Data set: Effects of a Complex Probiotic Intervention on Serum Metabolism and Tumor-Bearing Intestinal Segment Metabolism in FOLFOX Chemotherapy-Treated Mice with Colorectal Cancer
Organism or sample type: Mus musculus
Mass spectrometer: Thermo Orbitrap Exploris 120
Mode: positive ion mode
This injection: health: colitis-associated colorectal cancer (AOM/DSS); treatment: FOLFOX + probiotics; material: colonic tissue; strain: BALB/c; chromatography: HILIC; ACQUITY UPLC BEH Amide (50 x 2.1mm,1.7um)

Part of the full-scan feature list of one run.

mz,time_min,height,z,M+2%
292.130,2.37,3.3e5,-,-
554.345,2.37,3.1e5,-,-
161.071,2.39,1.6e6,1,-
175.086,2.39,1.5e6,1,-
172.063,2.39,9.9e5,-,-
295.075,2.39,8.8e5,1,-
151.086,2.39,6.1e5,-,-
302.150,2.39,3.8e5,-,-
261.144,2.39,3.7e5,-,-
174.068,2.39,3.0e5,-,-
350.150,2.39,2.4e5,-,-
192.113,2.40,1.1e6,1,-
191.095,2.40,8.5e5,-,-
156.138,2.40,7.8e5,-,-
539.315,2.40,5.8e5,-,-
129.139,2.40,4.2e5,-,-
161.103,2.40,4.2e5,-,-
351.185,2.40,4.0e5,-,-
267.095,2.40,3.7e5,-,-
277.064,2.40,3.4e5,-,-
170.129,2.40,3.4e5,-,-
192.123,2.40,3.1e5,-,-
548.296,2.41,3.2e6,1,-
84.081,2.41,2.5e6,-,-
256.140,2.41,2.5e6,1,-
524.298,2.41,2.2e6,1,-
88.087,2.41,2.1e6,1,-
83.060,2.41,2.1e6,-,-
564.270,2.41,1.7e6,1,-
128.082,2.41,1.5e6,-,-
70.065,2.41,1.0e6,-,-
112.087,2.41,8.0e5,-,-
74.071,2.41,7.3e5,-,-
274.165,2.41,7.3e5,-,-
100.076,2.41,6.7e5,-,-
586.252,2.41,5.5e5,1,-
350.244,2.41,5.3e5,-,-
520.243,2.41,4.3e5,-,-
205.137,2.41,3.9e5,-,-
513.300,2.42,1.3e6,1,-
347.150,2.42,7.0e5,-,-
223.094,2.42,5.9e5,-,-
113.107,2.42,3.8e5,-,-
104.992,2.42,3.7e5,-,-
130.123,2.43,8.5e5,-,-
168.025,2.43,5.2e5,-,-
170.081,2.44,1.4e6,-,-
300.181,2.44,1.1e6,1,-
498.283,2.44,9.6e5,1,-
110.071,2.44,5.5e5,-,-
127.103,2.44,4.9e5,-,-
118.122,2.44,4.6e5,-,-
105.110,2.44,4.4e5,-,-
90.055,2.44,4.2e5,-,-
116.107,2.44,3.5e5,-,-
225.085,2.44,3.4e5,-,-
241.059,2.44,2.4e5,-,-
583.324,2.45,2.6e6,1,-
219.080,2.45,1.9e6,1,-
601.335,2.45,1.8e6,1,-
72.081,2.45,1.6e6,-,-
623.317,2.45,1.5e6,-,-
90.091,2.45,1.4e6,-,-
442.270,2.45,1.1e6,-,-
511.284,2.45,9.0e5,-,-
359.265,2.45,6.8e5,-,-
425.276,2.45,4.6e5,-,-
127.092,2.45,4.3e5,-,-
581.309,2.45,4.3e5,-,-
545.272,2.45,3.9e5,-,-
160.042,2.45,3.8e5,-,-
399.260,2.45,3.5e5,-,-
159.168,2.45,3.4e5,-,-
227.086,2.45,3.4e5,-,-
248.103,2.45,3.0e5,-,-
369.112,2.46,2.6e6,1,-
518.214,2.46,2.3e6,1,16
210.050,2.46,1.2e6,-,-
283.129,2.46,1.2e6,-,-
227.103,2.46,9.0e5,-,-
226.024,2.46,7.1e5,-,-
394.161,2.46,6.7e5,-,-
413.156,2.46,6.3e5,-,-
167.083,2.46,6.2e5,-,-
391.093,2.46,6.0e5,-,-
232.108,2.46,5.9e5,-,-
111.016,2.46,5.7e5,-,-
134.032,2.46,5.3e5,-,-
256.097,2.46,5.0e5,-,-
540.195,2.46,4.7e5,-,-
150.006,2.46,4.6e5,-,-
371.124,2.46,4.4e5,-,-
353.135,2.46,4.3e5,-,-
283.069,2.46,3.8e5,-,-
270.059,2.46,3.6e5,-,-
301.151,2.46,3.1e5,-,-
286.035,2.46,3.0e5,-,-
175.002,2.46,3.0e5,-,-
286.089,2.46,2.9e5,-,-
228.027,2.46,2.7e5,-,-
